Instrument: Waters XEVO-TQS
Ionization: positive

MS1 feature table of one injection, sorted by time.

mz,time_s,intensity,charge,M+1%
382.827,11,1.9e6,-,-
279.842,15,3.1e6,-,-
408.109,15,1.7e6,-,-
128.790,17,6.7e6,-,-
128.918,17,5.8e6,-,-
128.982,17,5.8e6,-,-
186.971,17,1.6e6,-,-
155.672,19,2.7e6,-,-
155.736,19,1.7e6,-,-
162.137,19,1.7e6,-,-
139.287,19,1.4e6,-,-
407.725,19,1.4e6,-,-
336.551,21,2.4e6,-,-
130.518,21,2.1e6,-,-
279.330,21,1.7e6,-,-
276.834,21,1.5e6,-,-
162.073,21,1.1e6,-,-
191.131,23,1.7e6,-,-
132.183,23,1.7e6,-,-
117.717,23,1.5e6,-,-
190.619,23,1.5e6,-,-
154.712,25,1.8e6,-,-
138.455,25,1.5e6,-,-
219.550,25,1.1e6,-,-
148.888,28,2.4e6,-,-
178.202,28,2.0e6,-,-
111.317,28,1.7e6,-,-
337.191,28,1.5e6,-,-
143.639,28,1.5e6,-,-
195.228,28,1.4e6,-,-
218.333,30,2.7e6,-,-
174.234,30,2.0e6,-,-
193.820,30,1.6e6,-,-
175.066,30,1.5e6,-,-
204.828,30,1.4e6,-,-
336.807,32,3.1e6,-,-
121.046,32,2.3e6,-,-
74.834,32,2.1e6,-,-
179.418,32,2.1e6,-,-
117.589,32,1.7e6,-,-
155.480,32,1.4e6,-,-
181.339,34,2.5e6,-,-
193.884,34,1.9e6,-,-
268.641,34,1.8e6,-,-
285.091,34,1.5e6,-,-
88.019,34,1.2e6,-,-
183.579,36,2.0e6,-,-
74.770,36,1.7e6,-,-
177.690,36,1.6e6,-,-
199.836,36,1.6e6,-,-
188.251,36,1.6e6,-,-
268.962,36,1.5e6,-,-
199.580,36,1.4e6,-,-
189.275,38,2.0e6,-,-
162.905,38,1.9e6,-,-
154.392,38,1.7e6,-,-
138.711,38,1.4e6,-,-
178.074,40,1.7e6,-,-
128.534,40,1.5e6,-,-
134.423,42,2.5e6,-,-
194.908,42,2.3e6,-,-
118.037,42,2.1e6,-,-
117.845,42,2.0e6,-,-
175.002,42,2.0e6,-,-
191.067,42,1.6e6,-,-
121.110,42,1.6e6,-,-
279.906,42,1.5e6,-,-
179.866,42,1.4e6,-,-
129.878,42,1.3e6,-,-
131.415,44,2.2e6,-,-
175.834,44,2.0e6,-,-
138.903,44,1.4e6,-,-
143.768,44,1.3e6,-,-
129.174,46,2.2e6,-,-
154.776,46,2.1e6,-,-
130.710,46,1.9e6,-,-
162.649,46,1.5e6,-,-
131.479,46,1.4e6,-,-
179.610,48,2.4e6,-,-
68.754,48,2.1e6,-,-
117.717,48,2.1e6,-,-
188.571,48,1.6e6,-,-
128.406,48,1.3e6,-,-
217.693,48,1.2e6,-,-
174.874,50,2.0e6,-,-
336.871,50,1.9e6,-,-
120.918,50,1.6e6,-,-
73.746,52,2.5e6,-,-
130.646,52,2.2e6,-,-
130.774,52,2.1e6,-,-
117.973,52,2.1e6,-,-
161.625,52,2.0e6,-,-
134.359,52,2.0e6,-,-
195.036,52,1.9e6,-,-
73.938,52,1.5e6,-,-
194.076,54,3.3e6,-,-
268.513,54,2.1e6,-,-
73.810,54,1.5e6,-,-
74.450,54,1.4e6,-,-
161.689,54,1.3e6,-,-
